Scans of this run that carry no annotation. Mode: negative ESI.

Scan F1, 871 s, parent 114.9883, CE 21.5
m/z;Height (%)
68.9942;83
96.1258;9
97.9299;10
99.9242;100

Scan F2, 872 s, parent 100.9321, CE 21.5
m/z;Height (%)
66.9159;2
100.9320;100

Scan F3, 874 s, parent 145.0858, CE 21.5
m/z;Height (%)
83.0486;7
100.9321;33
101.0592;9
101.9321;5
115.9193;100
116.9194;11
145.0855;7

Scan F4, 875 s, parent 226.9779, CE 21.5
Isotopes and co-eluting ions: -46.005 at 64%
m/z;Height (%)
68.9939;10
70.8043;20
70.8085;13
105.3078;5
112.9840;100
146.6863;6
160.9609;5

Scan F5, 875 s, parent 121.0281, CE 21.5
m/z;Height (%)
69.0831;83
92.5800;3
94.0285;5
97.2683;5
121.0281;100

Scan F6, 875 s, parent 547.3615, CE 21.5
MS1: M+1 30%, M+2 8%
m/z;Height (%)
68.9941;11
112.9841;100

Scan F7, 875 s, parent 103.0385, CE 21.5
m/z;Height (%)
57.0330;100
59.0486;25
103.0385;42

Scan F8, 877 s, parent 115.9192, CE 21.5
m/z;Height (%)
69.0300;3
69.0342;6
99.9242;11
115.9193;100

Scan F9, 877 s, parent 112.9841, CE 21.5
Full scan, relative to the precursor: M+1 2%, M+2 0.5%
m/z;Height (%)
68.9942;100
112.9841;9

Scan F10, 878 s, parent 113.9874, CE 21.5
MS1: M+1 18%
m/z;Height (%)
68.9942;100
69.9975;75
113.9874;17

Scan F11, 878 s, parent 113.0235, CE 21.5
m/z;Height (%)
68.9942;100

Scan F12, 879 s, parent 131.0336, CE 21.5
m/z;Height (%)
85.0644;38
87.0435;100
99.9244;37
113.9246;82
131.0337;49

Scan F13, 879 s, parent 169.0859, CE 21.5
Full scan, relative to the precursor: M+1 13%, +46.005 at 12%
m/z;Height (%)
68.9681;7
71.0487;9
125.0957;100
126.0993;7
136.8634;6
141.0521;7
169.0858;43

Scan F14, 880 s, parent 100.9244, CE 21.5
m/z;Height (%)
99.9242;35
100.9245;46
100.9321;100
101.0231;2

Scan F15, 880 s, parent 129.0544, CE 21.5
m/z;Height (%)
65.5958;24
71.2178;80
71.2217;100
73.7747;32
85.0279;52
90.2161;28
95.3862;31
120.1734;38
129.0543;30

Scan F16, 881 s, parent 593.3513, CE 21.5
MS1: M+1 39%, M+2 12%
m/z;Height (%)
100.9320;11
115.9193;33
158.9744;100
250.8536;8
267.0248;7
350.8492;7
373.6558;6
399.1826;7
416.2307;9
555.4709;7

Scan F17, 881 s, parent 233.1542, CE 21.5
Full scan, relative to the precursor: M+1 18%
m/z;Height (%)
78.0629;1
114.0874;1
141.9839;2
144.1320;1
145.1340;2
176.9407;1
187.0654;1
188.9420;2
233.1541;100

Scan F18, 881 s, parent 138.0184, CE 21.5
m/z;Height (%)
50.4318;5
69.4994;5
70.9495;9
70.9537;20
75.2177;5
84.1717;6
88.1507;5
123.5744;5
126.7832;5
138.0182;100

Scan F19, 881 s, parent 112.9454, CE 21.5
m/z;Height (%)
68.9942;100

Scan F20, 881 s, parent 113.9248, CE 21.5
m/z;Height (%)
68.9942;100
69.9975;79
70.9125;12
113.9249;44

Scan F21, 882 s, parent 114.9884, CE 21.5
m/z;Height (%)
68.9942;87
97.9297;14
99.9242;100
100.1229;5
114.9882;7

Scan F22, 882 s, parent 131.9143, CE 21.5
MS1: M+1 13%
m/z;Height (%)
71.2187;13
71.2230;9
99.9243;10
115.9193;100

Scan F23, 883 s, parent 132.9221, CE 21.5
m/z;Height (%)
100.9322;7
115.9192;100
116.9191;4
132.9220;19

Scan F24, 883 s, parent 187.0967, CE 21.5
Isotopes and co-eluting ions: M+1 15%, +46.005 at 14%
m/z;Height (%)
79.9298;3
93.9548;3
115.9190;3
125.0958;42
126.8715;4
142.8968;7
143.8978;11
158.8917;11
159.8928;12
187.0966;100

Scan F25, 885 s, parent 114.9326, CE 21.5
m/z;Height (%)
59.0122;5
68.9941;85
97.9300;12
99.9241;64
109.1118;6
114.9326;100

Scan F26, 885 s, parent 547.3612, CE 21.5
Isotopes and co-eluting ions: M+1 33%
m/z;Height (%)
68.9941;10
112.9841;100

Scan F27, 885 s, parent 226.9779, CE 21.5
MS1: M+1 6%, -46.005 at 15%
m/z;Height (%)
68.9941;9
112.9841;100

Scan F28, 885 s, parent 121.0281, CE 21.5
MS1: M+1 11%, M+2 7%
m/z;Height (%)
50.9091;4
53.0400;3
82.1125;3
121.0281;100

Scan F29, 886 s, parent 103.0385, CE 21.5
m/z;Height (%)
57.0330;100
59.0487;20
100.9159;10
100.9237;15
103.0380;24

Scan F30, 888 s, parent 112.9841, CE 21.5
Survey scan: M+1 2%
m/z;Height (%)
68.9942;100
69.0346;5
112.9841;10

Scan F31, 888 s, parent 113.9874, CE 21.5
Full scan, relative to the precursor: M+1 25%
m/z;Height (%)
68.9942;100
69.9975;81
97.9299;4
113.9875;17

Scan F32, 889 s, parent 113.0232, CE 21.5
m/z;Height (%)
68.9942;100

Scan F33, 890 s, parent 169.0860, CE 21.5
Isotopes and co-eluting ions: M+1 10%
m/z;Height (%)
62.0427;6
71.0485;8
125.0590;7
125.0956;100
169.0855;34

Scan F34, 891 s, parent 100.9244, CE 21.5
m/z;Height (%)
52.0581;3
100.9245;100

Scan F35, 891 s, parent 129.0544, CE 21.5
m/z;Height (%)
84.8655;77
85.0279;100
118.8905;84
129.0540;78

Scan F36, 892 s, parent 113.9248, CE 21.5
m/z;Height (%)
68.9942;100
69.9975;86
97.9300;6
113.9248;64

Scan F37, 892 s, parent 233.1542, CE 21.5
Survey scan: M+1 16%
m/z;Height (%)
69.0251;28
69.0293;5
76.9106;1
95.8698;1
188.9413;2
200.9372;2
201.9399;2
233.1542;100

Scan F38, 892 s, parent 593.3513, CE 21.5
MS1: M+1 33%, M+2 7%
m/z;Height (%)
100.9321;12
115.9192;33
158.9742;100

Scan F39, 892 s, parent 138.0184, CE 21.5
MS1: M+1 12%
m/z;Height (%)
62.9124;4
70.9123;23
70.9166;8
108.0202;6
138.0182;100

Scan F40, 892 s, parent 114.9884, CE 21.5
m/z;Height (%)
68.9942;52
71.0486;5
97.9297;12
99.9242;100

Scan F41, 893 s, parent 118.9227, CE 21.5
m/z;Height (%)
100.9240;6
118.9228;100

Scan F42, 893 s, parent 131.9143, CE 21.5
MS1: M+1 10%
m/z;Height (%)
70.5105;15
99.9241;8
100.9320;4
115.9193;100

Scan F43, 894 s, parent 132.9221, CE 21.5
m/z;Height (%)
100.9320;7
115.9192;100
116.9195;4
132.9221;21

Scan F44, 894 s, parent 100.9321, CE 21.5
m/z;Height (%)
70.4828;7
100.9321;100

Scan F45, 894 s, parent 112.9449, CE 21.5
m/z;Height (%)
68.9942;100

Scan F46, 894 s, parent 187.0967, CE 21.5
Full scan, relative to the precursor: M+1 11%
m/z;Height (%)
71.0701;7
71.0744;13
71.0978;4
115.9189;4
125.0959;36
142.8972;14
143.8976;18
158.8923;21
159.8926;27
171.1436;4
187.0967;100

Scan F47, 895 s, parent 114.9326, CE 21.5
m/z;Height (%)
68.9942;43
70.0973;22
70.1016;11
76.9669;3
97.9298;8
99.9242;68
114.9326;100

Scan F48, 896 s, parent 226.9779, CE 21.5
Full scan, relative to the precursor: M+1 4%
m/z;Height (%)
68.9942;6
69.0810;8
69.0853;11
112.9841;100

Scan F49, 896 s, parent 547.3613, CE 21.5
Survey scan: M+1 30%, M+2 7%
m/z;Height (%)
68.9942;9
112.9841;100

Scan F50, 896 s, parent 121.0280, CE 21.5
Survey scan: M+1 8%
m/z;Height (%)
60.9737;3
94.0283;4
95.9222;3
115.1137;3
121.0280;100

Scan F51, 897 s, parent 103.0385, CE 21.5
m/z;Height (%)
57.0331;100
59.0486;23
100.9240;22
103.0385;35

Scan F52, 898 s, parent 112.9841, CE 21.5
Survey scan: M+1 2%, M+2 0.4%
m/z;Height (%)
68.9942;100
69.0340;6
112.9841;11

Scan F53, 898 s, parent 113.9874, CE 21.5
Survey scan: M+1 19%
m/z;Height (%)
68.9942;100
69.9975;81
70.9278;10
97.9297;6
113.9873;15

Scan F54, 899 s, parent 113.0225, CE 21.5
m/z;Height (%)
68.9942;100

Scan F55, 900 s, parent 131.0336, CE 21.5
m/z;Height (%)
85.0643;28
87.0436;62
99.9241;48
113.9244;100
131.0336;33

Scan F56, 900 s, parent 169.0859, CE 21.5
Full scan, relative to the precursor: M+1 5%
m/z;Height (%)
68.0713;6
71.0486;9
125.0957;100
140.9388;6
169.0861;38

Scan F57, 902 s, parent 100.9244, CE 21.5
m/z;Height (%)
64.9079;3
100.9245;100

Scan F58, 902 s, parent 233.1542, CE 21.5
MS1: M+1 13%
m/z;Height (%)
70.9307;1
70.9342;8
75.1047;1
118.9591;1
119.8623;1
188.9405;1
200.9387;2
233.1542;100

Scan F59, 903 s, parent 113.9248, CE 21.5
m/z;Height (%)
59.0487;4
68.9942;100
69.9975;90
113.9248;38

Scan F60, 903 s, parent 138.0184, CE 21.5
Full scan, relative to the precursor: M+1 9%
m/z;Height (%)
69.9894;5
101.8845;5
108.0198;8
138.0184;100

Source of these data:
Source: Solanum lycopersicum
MS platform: Thermo Q Exactive Plus Orbitrap
Study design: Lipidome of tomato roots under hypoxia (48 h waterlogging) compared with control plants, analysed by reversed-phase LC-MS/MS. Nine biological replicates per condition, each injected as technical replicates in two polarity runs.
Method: C30 reversed phase, negative mode
Material: roots
Treatment: hypoxia (48 h waterlogging)
Extract: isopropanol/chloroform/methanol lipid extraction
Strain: Moneymaker
Project: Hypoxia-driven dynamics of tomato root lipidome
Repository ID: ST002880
